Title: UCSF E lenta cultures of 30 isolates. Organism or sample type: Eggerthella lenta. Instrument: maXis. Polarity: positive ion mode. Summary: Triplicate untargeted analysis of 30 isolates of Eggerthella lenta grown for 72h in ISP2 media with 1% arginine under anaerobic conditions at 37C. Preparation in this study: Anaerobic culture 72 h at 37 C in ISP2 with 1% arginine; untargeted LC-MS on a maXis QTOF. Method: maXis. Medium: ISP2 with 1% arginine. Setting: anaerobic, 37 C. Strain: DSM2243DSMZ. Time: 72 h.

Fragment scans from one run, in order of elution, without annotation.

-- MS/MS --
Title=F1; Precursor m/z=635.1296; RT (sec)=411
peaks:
635.1315; I=100
633.4254; I=2
633.3011; I=2
633.1598; I=1
375.0957; I=2
363.2534; I=2
359.1616; I=2
355.1390; I=2
337.1733; I=2
329.1643; I=2
327.1360; I=1
311.1463; I=2
301.1254; I=2
296.1599; I=2
293.1365; I=3
265.1785; I=2
253.1476; I=2
236.1352; I=1
235.1326; I=2
215.0150; I=2
209.1135; I=2
209.0103; I=2
197.0803; I=3
171.1019; I=1
137.1357; I=2
125.1080; I=1
123.0418; I=3
99.0438; I=1

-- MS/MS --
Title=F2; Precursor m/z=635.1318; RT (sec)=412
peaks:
635.1353; I=100
633.4633; I=4
633.3423; I=5
632.3858; I=3
631.6589; I=3
594.3576; I=4
594.1741; I=3
518.2900; I=3
455.1673; I=3
387.2214; I=4
384.0270; I=3
373.1925; I=4
329.1633; I=4
327.1427; I=4
326.3112; I=4
323.1913; I=4
308.8780; I=3
307.2323; I=3
291.2422; I=3
280.0465; I=3
253.1082; I=3
253.0845; I=3
251.1667; I=3
229.8586; I=3
227.9570; I=3
207.1385; I=3
197.0757; I=3
120.9952; I=3

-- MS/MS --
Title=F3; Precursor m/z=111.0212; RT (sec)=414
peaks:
109.0213; I=7
107.0136; I=7
106.0145; I=24
104.9515; I=5
101.0120; I=9
100.0149; I=11
98.0072; I=29
97.1217; I=6
97.0103; I=100
96.0088; I=4
93.0052; I=14
90.0072; I=7
89.0046; I=32
88.0054; I=88
86.9410; I=7
84.9965; I=7
83.9959; I=17
82.9961; I=9
81.0784; I=8
79.9973; I=24
79.0003; I=40

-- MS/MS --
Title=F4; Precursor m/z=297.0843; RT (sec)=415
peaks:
295.1512; I=16
295.1217; I=6
285.0189; I=5
284.0345; I=5
283.0327; I=31
282.0547; I=28
281.0540; I=100
269.0065; I=9
268.0021; I=13
266.9998; I=48
266.0201; I=8
265.0243; I=17
250.9810; I=7
248.9891; I=36
237.1142; I=5
225.0430; I=23
223.0291; I=10
222.1194; I=5
209.0091; I=6
207.0344; I=11
205.0189; I=8
191.0025; I=21
179.0055; I=6
171.0421; I=5
152.1602; I=5
97.0649; I=8
91.0570; I=13
83.0869; I=7

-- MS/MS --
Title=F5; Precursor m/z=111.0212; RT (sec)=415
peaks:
109.0169; I=10
107.0157; I=7
106.0153; I=31
101.9501; I=4
101.0092; I=6
100.0171; I=4
99.9645; I=3
98.9985; I=4
98.0064; I=34
97.0105; I=100
96.0106; I=4
93.9996; I=5
93.0697; I=3
93.0024; I=3
89.0046; I=17
88.0797; I=4
88.0044; I=84
87.0056; I=27
83.9980; I=15
79.9983; I=7
78.9982; I=24

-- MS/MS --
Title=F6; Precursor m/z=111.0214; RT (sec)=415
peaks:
109.0206; I=17
108.0121; I=5
107.0153; I=7
106.0121; I=24
99.0022; I=4
98.9642; I=7
98.0039; I=33
97.0105; I=95
90.0006; I=4
89.0028; I=13
88.0046; I=100
87.0045; I=7
84.9936; I=13
79.9972; I=21
79.0000; I=26

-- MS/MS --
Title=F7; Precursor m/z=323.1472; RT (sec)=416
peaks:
323.1483; I=100
321.2542; I=17
321.1645; I=21
308.1639; I=14
279.1930; I=17
269.9719; I=15
265.1672; I=13
263.1628; I=14
263.1304; I=13
261.8860; I=16
251.1146; I=14
249.1103; I=16
247.1331; I=11
247.0937; I=14
235.1240; I=11
233.9007; I=19
227.0311; I=18
221.1107; I=18
209.0761; I=17
189.0058; I=13
187.1148; I=21
177.0868; I=11
159.1175; I=14
152.0850; I=16
137.0965; I=10
109.1012; I=14
97.0684; I=14
83.0520; I=10

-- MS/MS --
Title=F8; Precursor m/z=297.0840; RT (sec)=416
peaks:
295.1512; I=18
295.1220; I=32
284.0429; I=11
283.0383; I=42
282.0509; I=44
281.0530; I=100
268.0020; I=28
266.9992; I=62
266.0211; I=8
265.0251; I=29
250.9817; I=11
249.9898; I=21
248.9904; I=55
225.0455; I=61
223.0281; I=16
215.0036; I=9
209.0281; I=11
209.0137; I=11
205.0180; I=9
191.0037; I=29
181.0903; I=11
179.0724; I=10
179.0056; I=8
176.9876; I=10
164.9862; I=8
123.0393; I=18
109.1030; I=13
75.0454; I=12

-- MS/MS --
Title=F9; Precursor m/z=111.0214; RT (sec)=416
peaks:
108.0116; I=5
107.0122; I=7
106.0157; I=5
101.0125; I=5
98.0027; I=29
97.9545; I=8
97.0107; I=86
93.0011; I=11
89.0044; I=23
88.0043; I=100
86.9416; I=5
83.9972; I=34
79.9980; I=35
78.9997; I=78
78.0027; I=5

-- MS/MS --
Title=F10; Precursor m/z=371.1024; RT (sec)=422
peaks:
358.0615; I=7
357.0688; I=18
356.0701; I=24
355.0723; I=93
303.0212; I=6
300.0688; I=6
299.0627; I=28
286.0147; I=16
285.0096; I=100
283.0339; I=15
281.0543; I=14
268.9808; I=23
268.0030; I=9
267.0009; I=46
265.0233; I=14
251.9746; I=6
250.9686; I=25
248.9891; I=12
225.0473; I=6
222.9361; I=12
209.0113; I=6
206.9965; I=9
205.0156; I=7
191.0037; I=13
151.0262; I=6
149.0472; I=11
133.0156; I=10
91.0575; I=23

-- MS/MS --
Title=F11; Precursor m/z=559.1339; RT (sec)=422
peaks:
559.1313; I=100
557.3020; I=1
374.1015; I=2
373.1072; I=2
372.0971; I=1
358.0637; I=1
357.0680; I=4
356.0746; I=1
355.0712; I=2
301.0594; I=2
300.0663; I=2
299.0696; I=3
298.0801; I=1
287.0098; I=1
248.9912; I=1
228.0426; I=1
227.0403; I=3
225.0435; I=4
224.0694; I=1
223.0673; I=3
211.0137; I=1
209.0270; I=1
208.0349; I=2
207.0307; I=1
192.9944; I=1
191.0016; I=1
157.0859; I=1
123.0423; I=1

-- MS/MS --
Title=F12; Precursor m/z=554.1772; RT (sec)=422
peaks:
373.0978; I=8
372.1021; I=20
371.1015; I=60
357.0706; I=8
356.0728; I=20
355.0711; I=90
300.0643; I=12
299.0615; I=46
297.0816; I=13
286.0121; I=6
285.0118; I=38
283.0371; I=8
282.0523; I=14
281.0522; I=22
268.9896; I=12
266.9994; I=32
265.0205; I=18
250.9690; I=7
248.9902; I=15
227.0418; I=13
226.0448; I=18
225.0444; I=100
224.0666; I=16
223.0661; I=68
209.0145; I=18
208.0339; I=12
207.0337; I=80
191.0013; I=32

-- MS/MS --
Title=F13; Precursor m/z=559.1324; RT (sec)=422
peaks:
559.1323; I=100
374.1003; I=1
373.1023; I=2
372.1030; I=1
371.1042; I=1
358.0683; I=1
357.0693; I=3
356.0716; I=1
355.0697; I=1
301.0606; I=2
300.0648; I=1
299.0695; I=1
298.0843; I=1
285.0172; I=1
268.9976; I=1
267.0012; I=1
227.0409; I=2
226.0434; I=1
225.0500; I=2
224.0665; I=1
223.0647; I=2
211.0077; I=1
209.0308; I=2
208.0340; I=1
207.0316; I=2
192.9976; I=1
191.0009; I=1

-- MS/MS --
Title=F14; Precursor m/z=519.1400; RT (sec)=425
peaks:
417.0359; I=7
416.0388; I=13
415.0342; I=25
359.0263; I=9
346.9755; I=5
344.9772; I=11
326.9657; I=11
301.0600; I=21
300.0655; I=25
299.0638; I=100
283.0307; I=14
282.0532; I=8
281.0529; I=30
267.0030; I=11
265.0207; I=8
250.9850; I=4
248.9888; I=15
239.0953; I=16
223.0636; I=12
221.0847; I=5
190.9984; I=6
168.0560; I=4
167.0566; I=21
149.0461; I=41
148.0705; I=7
147.0674; I=25
123.0448; I=4
91.0574; I=6

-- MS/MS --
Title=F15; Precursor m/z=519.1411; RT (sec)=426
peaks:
517.3856; I=40
417.0301; I=20
415.0398; I=61
381.3026; I=19
359.0318; I=27
344.9709; I=16
326.9658; I=17
302.0651; I=16
300.0679; I=25
299.0600; I=100
282.0589; I=17
281.0537; I=49
271.1090; I=15
265.0170; I=34
239.1340; I=17
225.1086; I=20
223.0628; I=26
221.0887; I=16
207.0334; I=22
191.0059; I=21
166.0558; I=16
150.0468; I=15
149.1036; I=21
149.0470; I=49
123.0403; I=16
113.0671; I=15
97.0673; I=22
95.0489; I=19

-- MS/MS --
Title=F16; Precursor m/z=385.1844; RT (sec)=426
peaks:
385.1826; I=18
383.1646; I=6
299.0634; I=21
283.0316; I=6
281.0540; I=10
267.0029; I=8
265.0199; I=6
255.1227; I=7
253.1041; I=8
250.9691; I=9
248.9851; I=10
227.0215; I=8
225.0449; I=100
223.0656; I=60
209.0126; I=34
208.0362; I=7
207.0346; I=61
191.0014; I=36
189.0255; I=10
183.0653; I=7
178.9628; I=11
167.0568; I=7
162.9824; I=6
153.0512; I=6
151.0297; I=6
133.0162; I=6
123.0421; I=8
95.0879; I=8

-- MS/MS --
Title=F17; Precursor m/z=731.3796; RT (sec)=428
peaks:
731.3787; I=100
715.3857; I=9
714.3733; I=11
659.3209; I=6
658.3110; I=10
521.3045; I=7
520.3007; I=7
511.2022; I=3
504.2732; I=6
464.2423; I=4
449.2071; I=4
448.2097; I=7
425.2601; I=3
329.1755; I=3
309.1867; I=3
293.1557; I=5
253.1231; I=5
252.1172; I=7
239.1036; I=5
221.1389; I=3
212.0820; I=3
195.0862; I=17
179.0543; I=4
163.0738; I=4
161.0948; I=4
139.0770; I=3
139.0245; I=4
99.0458; I=3

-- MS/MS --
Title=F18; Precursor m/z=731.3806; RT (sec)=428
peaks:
731.3727; I=100
716.3777; I=7
715.3945; I=23
714.3730; I=16
675.3284; I=11
642.2808; I=9
520.2940; I=18
506.2915; I=7
504.2749; I=16
462.2121; I=10
448.2247; I=8
433.3602; I=7
401.1780; I=14
392.1581; I=10
385.1886; I=8
381.9069; I=7
369.1562; I=8
341.1852; I=9
335.1810; I=7
293.1624; I=9
279.1356; I=14
249.1176; I=11
231.0332; I=7
195.0874; I=13
179.0545; I=13
162.1078; I=7
123.0807; I=10
119.0868; I=8

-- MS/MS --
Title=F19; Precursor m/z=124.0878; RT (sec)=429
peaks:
124.0890; I=100
107.0633; I=23
105.0737; I=17
102.9562; I=12
97.9317; I=13
84.0569; I=8

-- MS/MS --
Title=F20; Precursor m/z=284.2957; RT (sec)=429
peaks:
284.2995; I=100
266.2601; I=4
263.0028; I=5
231.2197; I=6
227.0918; I=3
207.0408; I=7
197.1181; I=6
197.0809; I=5
174.9992; I=4
173.0108; I=4
166.1678; I=6
154.0552; I=4
151.0999; I=5
137.1369; I=3
133.0890; I=4
132.0756; I=4
130.9644; I=5
126.1375; I=5
125.1316; I=5
125.0982; I=9
123.0720; I=5
121.0625; I=6
116.1106; I=7
115.9616; I=4
113.0626; I=15
111.0072; I=5
95.0876; I=5
83.0873; I=5

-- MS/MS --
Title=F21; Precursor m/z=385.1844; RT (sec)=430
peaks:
385.1802; I=10
383.1679; I=7
355.0709; I=9
338.3398; I=6
299.0621; I=21
283.0284; I=9
281.0537; I=12
267.0017; I=7
265.0257; I=13
253.1138; I=11
248.9877; I=15
227.0236; I=8
225.0466; I=100
223.0679; I=29
209.0136; I=40
207.0320; I=62
191.0037; I=48
169.0333; I=7
167.0565; I=10
164.9854; I=7
151.0235; I=7
150.0468; I=7
149.0472; I=8
135.0848; I=5
133.0136; I=10
123.0818; I=8
123.0405; I=11
121.0630; I=15

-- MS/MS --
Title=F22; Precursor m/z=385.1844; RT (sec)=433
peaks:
385.1845; I=8
299.0634; I=30
283.0401; I=8
281.0549; I=26
267.0008; I=12
265.0231; I=12
255.1232; I=8
248.9887; I=6
227.0215; I=19
225.0433; I=89
223.0631; I=27
223.0325; I=7
209.0117; I=32
207.0337; I=100
206.9995; I=9
197.0827; I=13
191.0036; I=66
183.0652; I=8
179.1052; I=8
167.0568; I=11
164.9885; I=10
162.9733; I=8
149.0463; I=28
133.0122; I=15
131.0349; I=7
123.1210; I=6
123.0401; I=14
122.1022; I=8

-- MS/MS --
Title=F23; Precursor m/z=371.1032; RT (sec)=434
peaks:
369.1947; I=30
357.0679; I=19
356.0735; I=30
355.0691; I=100
348.6739; I=12
334.0860; I=9
300.0805; I=10
285.0167; I=52
283.0297; I=13
281.0533; I=15
269.9806; I=12
269.2758; I=10
268.9821; I=16
267.0018; I=11
250.9698; I=19
237.1179; I=17
223.0283; I=10
209.0828; I=9
197.0870; I=13
183.0990; I=11
181.0662; I=11
178.9691; I=9
151.0210; I=9
149.0473; I=11
137.0651; I=9
95.0847; I=12
93.0700; I=9
77.0416; I=10

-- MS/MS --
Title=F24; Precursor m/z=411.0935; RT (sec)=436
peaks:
411.0990; I=100
409.2603; I=20
409.1980; I=14
351.2143; I=12
325.1517; I=14
320.2416; I=12
307.1848; I=13
253.1154; I=12
238.1142; I=14
237.1202; I=11
235.2476; I=13
223.1229; I=10
223.0975; I=18
221.1170; I=11
218.1213; I=11
212.0073; I=16
209.0881; I=13
195.0971; I=14
180.1150; I=15
179.1019; I=22
178.0882; I=11
175.0054; I=15
167.1452; I=13
125.0570; I=11
123.0819; I=14
119.0838; I=11
113.0634; I=15
109.1017; I=12

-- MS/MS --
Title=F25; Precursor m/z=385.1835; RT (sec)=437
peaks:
385.1800; I=10
383.2778; I=6
383.1900; I=14
311.1498; I=6
299.0649; I=31
283.0293; I=6
281.0522; I=21
255.1268; I=8
253.0997; I=7
248.9881; I=12
227.0233; I=16
226.0448; I=6
225.0444; I=100
223.0645; I=45
222.9300; I=7
209.0131; I=41
207.0330; I=97
205.0196; I=7
197.0792; I=16
191.0014; I=47
189.0233; I=8
181.0489; I=9
178.9636; I=7
167.0571; I=17
151.0270; I=11
149.0449; I=14
139.0354; I=6
137.0601; I=16

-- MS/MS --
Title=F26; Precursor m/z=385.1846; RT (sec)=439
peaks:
355.0741; I=8
339.3523; I=5
299.0647; I=19
297.0838; I=5
285.0173; I=6
283.0301; I=12
281.0512; I=15
266.9987; I=9
265.1756; I=6
265.0209; I=10
248.9879; I=15
238.1123; I=5
225.0431; I=100
223.0650; I=42
209.0150; I=23
207.0337; I=57
196.0567; I=5
195.1046; I=6
191.0041; I=41
181.0849; I=7
169.0362; I=6
167.0567; I=15
151.0265; I=14
149.0450; I=18
137.0552; I=9
133.0153; I=12
123.0410; I=12
119.0857; I=5

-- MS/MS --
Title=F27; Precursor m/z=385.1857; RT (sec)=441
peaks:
385.1824; I=7
383.2002; I=17
383.1161; I=7
355.0794; I=6
299.0643; I=21
283.0233; I=8
281.0533; I=16
266.9985; I=9
255.1179; I=10
253.1066; I=14
248.9859; I=18
227.0336; I=14
225.0435; I=100
223.0651; I=45
209.0128; I=31
207.0322; I=74
192.9796; I=7
191.9986; I=8
191.0024; I=42
183.0569; I=7
181.0892; I=6
175.0768; I=7
167.0730; I=11
164.9880; I=8
149.0454; I=10
137.0610; I=14
133.0147; I=11
123.0422; I=11

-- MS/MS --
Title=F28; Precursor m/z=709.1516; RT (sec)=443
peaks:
709.1487; I=100
707.3511; I=7
706.6057; I=7
706.3658; I=5
705.3721; I=7
680.6379; I=5
625.8347; I=4
564.6818; I=5
419.1860; I=7
415.1869; I=5
411.1026; I=5
375.1928; I=4
363.2143; I=6
357.0696; I=6
355.0717; I=6
349.2007; I=4
345.1641; I=6
315.1272; I=4
277.1440; I=7
277.1093; I=4
239.0902; I=5
237.1104; I=8
223.0932; I=8
193.0863; I=6
167.1050; I=4
137.0579; I=7
123.0454; I=5
109.1031; I=4

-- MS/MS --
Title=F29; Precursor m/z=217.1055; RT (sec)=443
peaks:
217.1059; I=100
207.0061; I=15
191.9383; I=7
191.0440; I=10
172.1087; I=6
171.0934; I=8
146.0651; I=11
129.0971; I=11
110.9158; I=10
100.0754; I=12

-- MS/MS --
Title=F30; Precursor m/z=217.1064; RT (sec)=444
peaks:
217.1050; I=100
193.0189; I=17
186.1611; I=15
186.0281; I=17
178.9118; I=15
152.1413; I=15
135.9752; I=17
135.9339; I=10
125.1024; I=17
110.0693; I=16
84.0801; I=12

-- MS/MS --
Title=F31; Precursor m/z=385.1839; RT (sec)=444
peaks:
385.1808; I=10
383.2002; I=7
383.1725; I=10
299.0624; I=16
297.0810; I=12
283.0326; I=7
281.0524; I=29
265.0223; I=9
255.1165; I=8
253.1051; I=12
249.9811; I=6
248.9886; I=19
227.0237; I=8
226.0454; I=12
225.0438; I=100
223.0655; I=49
222.9848; I=6
209.0148; I=43
208.0363; I=7
207.0356; I=80
205.0141; I=8
197.0759; I=9
191.0019; I=34
181.0851; I=10
151.0226; I=10
149.0473; I=8
145.0482; I=6
123.0402; I=12

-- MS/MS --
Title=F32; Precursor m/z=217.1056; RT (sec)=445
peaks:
217.1061; I=100
214.1998; I=10
197.0475; I=6
188.0724; I=10
163.1499; I=10
151.9426; I=10
135.9253; I=12
133.9323; I=10
133.1049; I=11
77.9422; I=13

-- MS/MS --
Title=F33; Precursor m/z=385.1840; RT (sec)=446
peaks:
385.1824; I=8
383.1828; I=10
355.0750; I=9
299.0641; I=38
283.0284; I=5
281.0509; I=15
271.1492; I=5
266.9987; I=23
265.0284; I=7
255.1298; I=8
254.2506; I=6
248.9860; I=8
237.1121; I=7
225.0441; I=100
223.0644; I=54
209.0142; I=31
207.0352; I=81
192.0034; I=8
191.0010; I=38
181.0859; I=7
177.9609; I=5
167.0538; I=13
149.0471; I=9
137.0587; I=9
132.0082; I=8
123.0453; I=8
115.0031; I=5
83.0827; I=7

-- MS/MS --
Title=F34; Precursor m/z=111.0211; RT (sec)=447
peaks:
111.0215; I=5
109.0184; I=4
107.0129; I=11
106.0144; I=31
101.0145; I=4
100.9550; I=4
100.1350; I=5
98.9980; I=6
98.0052; I=20
97.0106; I=74
93.0022; I=8
91.0112; I=5
89.0029; I=26
88.0046; I=100
87.0039; I=4
84.9380; I=4
83.9973; I=17
79.9972; I=19
78.9993; I=51

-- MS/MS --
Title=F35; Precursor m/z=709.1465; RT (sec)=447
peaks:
709.1454; I=100
707.3693; I=16
706.3435; I=10
622.0811; I=9
591.3093; I=9
435.2588; I=10
401.2194; I=10
367.1801; I=9
363.2585; I=9
343.1668; I=12
341.2008; I=13
325.2122; I=9
285.1290; I=9
285.0174; I=9
272.1157; I=10
235.0940; I=9
216.9554; I=10
214.0827; I=9
197.0835; I=10
182.0950; I=11
181.0819; I=9
175.0376; I=9
172.0678; I=9
168.1468; I=9
124.0913; I=10
123.0799; I=14
123.0435; I=11
105.0450; I=11

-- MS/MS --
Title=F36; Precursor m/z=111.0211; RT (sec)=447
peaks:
109.0210; I=13
107.0144; I=6
106.0152; I=25
101.0143; I=8
100.0124; I=20
98.9654; I=13
97.9996; I=35
97.0115; I=86
96.0449; I=6
96.0105; I=12
94.0002; I=9
93.0045; I=18
89.0028; I=13
88.0052; I=100
87.0020; I=12
84.9941; I=4
83.9977; I=18
79.9993; I=6
78.9994; I=66

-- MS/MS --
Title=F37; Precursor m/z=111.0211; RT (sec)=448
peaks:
109.0188; I=9
106.0157; I=33
102.9558; I=4
101.0110; I=13
98.9972; I=8
98.0073; I=25
97.0101; I=89
93.0023; I=6
89.0037; I=27
88.0051; I=100
87.0047; I=9
79.9978; I=14
78.9994; I=42
78.0001; I=5

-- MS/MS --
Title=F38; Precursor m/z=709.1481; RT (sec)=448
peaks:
709.1505; I=100
705.3538; I=5
475.2081; I=4
462.9749; I=3
441.2554; I=3
429.0910; I=4
403.1905; I=5
388.1644; I=4
311.1517; I=6
297.1294; I=3
288.0825; I=3
283.2748; I=4
255.1240; I=4
251.1267; I=5
211.0938; I=5
198.0848; I=4
191.1012; I=3
191.0079; I=4
183.0631; I=7
179.0692; I=3
167.9879; I=3
152.0861; I=3
142.0381; I=4
137.0587; I=4
135.1201; I=3
123.0392; I=5
121.0690; I=3
101.0583; I=4

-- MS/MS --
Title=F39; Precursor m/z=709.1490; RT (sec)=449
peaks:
709.1434; I=100
707.6210; I=11
707.4740; I=21
707.4310; I=18
567.2656; I=11
462.2130; I=10
459.2005; I=10
420.2034; I=13
402.1794; I=11
389.2243; I=10
366.1977; I=12
345.1537; I=24
337.1289; I=10
327.1770; I=11
293.1081; I=11
267.0908; I=10
260.0964; I=11
253.0392; I=12
237.1104; I=20
223.0906; I=16
222.8160; I=17
211.0854; I=11
195.1020; I=13
164.0807; I=10
130.0605; I=11
99.0442; I=20
87.0587; I=12
79.0538; I=13

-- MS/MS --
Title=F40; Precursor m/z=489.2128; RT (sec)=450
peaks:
473.1816; I=8
460.1519; I=3
459.1500; I=15
458.1506; I=31
457.1499; I=100
399.1668; I=4
384.1285; I=3
383.1314; I=11
371.0384; I=5
358.0297; I=7
345.0202; I=3
343.0066; I=5
328.9919; I=7
268.9800; I=6
266.9987; I=5
248.9907; I=5

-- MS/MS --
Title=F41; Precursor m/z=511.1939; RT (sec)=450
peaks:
511.1917; I=100
509.3217; I=2
509.2308; I=4
491.3993; I=2
336.1684; I=2
319.2605; I=2
312.3018; I=2
297.1220; I=2
295.1538; I=3
284.3000; I=2
284.2666; I=4
283.2668; I=4
283.1172; I=2
251.1265; I=5
237.1868; I=3
227.1385; I=2
221.1525; I=2
212.2417; I=2
207.1415; I=2
197.0802; I=3
195.1172; I=5
189.0710; I=2
165.0500; I=3
157.1055; I=3
152.0743; I=2
123.1261; I=2
97.0619; I=3
86.0962; I=3

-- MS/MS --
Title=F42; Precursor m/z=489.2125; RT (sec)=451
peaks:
473.1869; I=9
459.1458; I=17
458.1514; I=31
457.1504; I=100
399.1673; I=4
383.1281; I=14
372.0447; I=4
371.0374; I=3
358.0381; I=5
343.0051; I=10
297.0224; I=5
268.9833; I=7
248.9910; I=5
225.0448; I=3
207.0314; I=4
192.9830; I=4

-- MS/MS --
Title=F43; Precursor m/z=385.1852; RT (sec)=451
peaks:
383.2008; I=7
355.0887; I=7
299.0622; I=21
297.0892; I=7
283.0320; I=15
281.0517; I=14
266.9972; I=13
265.0215; I=9
248.9893; I=13
227.0227; I=7
225.0440; I=100
223.0650; I=49
209.0125; I=28
207.0340; I=58
205.0206; I=6
203.0015; I=10
191.0022; I=50
189.0212; I=10
183.0648; I=7
181.0852; I=6
179.1050; I=12
167.0588; I=8
165.0534; I=7
151.0255; I=9
149.0454; I=20
133.0130; I=6
123.0420; I=8
121.0586; I=6

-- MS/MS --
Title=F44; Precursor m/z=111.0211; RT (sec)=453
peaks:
109.0221; I=5
107.0105; I=3
106.0149; I=9
101.0122; I=3
100.0118; I=5
98.9969; I=4
98.9650; I=3
98.0082; I=12
97.0096; I=44
96.0106; I=5
93.0037; I=4
92.9787; I=3
90.0009; I=5
89.0026; I=29
88.0050; I=100
83.9979; I=7
78.9995; I=18

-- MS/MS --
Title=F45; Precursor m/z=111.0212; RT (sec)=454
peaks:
107.0126; I=8
106.0159; I=30
101.9474; I=4
100.0154; I=8
98.0078; I=49
97.0108; I=100
95.0245; I=5
93.0014; I=9
89.0021; I=54
88.0257; I=6
88.0050; I=81
87.0059; I=22
83.9959; I=4
79.9988; I=17
79.0942; I=3
79.0536; I=5
78.9992; I=49

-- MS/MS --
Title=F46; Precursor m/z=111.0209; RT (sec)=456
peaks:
109.0238; I=5
106.0155; I=19
101.0111; I=8
100.0128; I=5
99.9497; I=4
98.0070; I=14
97.0103; I=76
89.0027; I=21
88.0052; I=100
83.9970; I=16
79.9979; I=9
79.0002; I=27

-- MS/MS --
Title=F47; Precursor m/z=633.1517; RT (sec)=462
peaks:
633.1518; I=100
431.0950; I=2
373.0982; I=5
372.1056; I=2
371.1048; I=1
358.0804; I=2
358.0515; I=1
357.0660; I=5
355.0777; I=2
301.0595; I=2
300.0632; I=1
299.0786; I=3
287.0054; I=3
267.9982; I=2
267.0090; I=2
251.1247; I=1
248.9913; I=1
227.0406; I=3
226.0434; I=2
225.0464; I=4
224.0663; I=1
223.0643; I=2
210.0101; I=1
207.0399; I=1
195.1061; I=1
192.9999; I=1
191.0012; I=2
123.0442; I=1

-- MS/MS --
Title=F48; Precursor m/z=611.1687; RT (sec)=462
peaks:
609.3585; I=7
445.1236; I=10
429.0880; I=10
373.0988; I=9
372.1056; I=21
371.1016; I=56
359.0331; I=9
357.0706; I=19
356.0706; I=28
355.0716; I=100
299.0638; I=28
286.0094; I=10
285.0125; I=40
281.0532; I=21
268.9822; I=16
268.0035; I=9
267.0003; I=42
265.0211; I=9
250.9712; I=13
248.9891; I=14
226.0461; I=11
225.0441; I=49
224.0673; I=9
223.0663; I=43
209.0137; I=9
207.0325; I=35
191.0016; I=17
149.0477; I=17

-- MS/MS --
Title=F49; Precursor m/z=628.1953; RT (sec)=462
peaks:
445.1221; I=13
429.0869; I=39
373.1024; I=19
372.1046; I=33
371.1031; I=100
359.0326; I=12
357.0727; I=20
356.0725; I=45
355.0705; I=92
300.0622; I=15
299.0634; I=53
297.0831; I=25
285.0111; I=45
283.0331; I=13
281.0524; I=50
268.9799; I=17
268.0006; I=14
267.0011; I=59
265.0217; I=13
250.9726; I=11
248.9910; I=18
226.0462; I=22
225.0443; I=84
223.0650; I=75
207.0331; I=45
191.0017; I=55
167.0567; I=12
149.0463; I=21

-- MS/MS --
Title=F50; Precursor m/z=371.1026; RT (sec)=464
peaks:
357.0693; I=16
356.0709; I=25
355.0718; I=100
299.0634; I=22
287.0096; I=14
286.0119; I=13
285.0106; I=75
283.0320; I=12
282.0530; I=5
281.0521; I=12
278.9713; I=5
269.9824; I=7
268.9805; I=22
268.0045; I=7
267.0002; I=47
265.0225; I=7
250.9685; I=19
248.9902; I=8
240.9465; I=5
225.0449; I=8
222.9382; I=5
209.0121; I=5
206.9974; I=4
191.0022; I=6
178.9662; I=7
151.0247; I=6
149.0468; I=7
91.0577; I=16

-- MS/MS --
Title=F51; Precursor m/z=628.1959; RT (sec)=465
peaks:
445.1203; I=22
430.0938; I=15
429.0897; I=19
373.1003; I=11
372.1037; I=14
371.1013; I=100
359.0331; I=14
357.0699; I=16
356.0710; I=29
355.0720; I=97
299.0633; I=45
297.0878; I=14
286.0108; I=15
285.0136; I=38
283.0323; I=13
281.0527; I=37
268.9795; I=15
267.0002; I=40
265.0222; I=14
248.9918; I=16
226.0449; I=13
225.0439; I=69
224.0680; I=14
223.0651; I=70
209.0169; I=11
207.0353; I=52
190.9999; I=14
149.0452; I=17
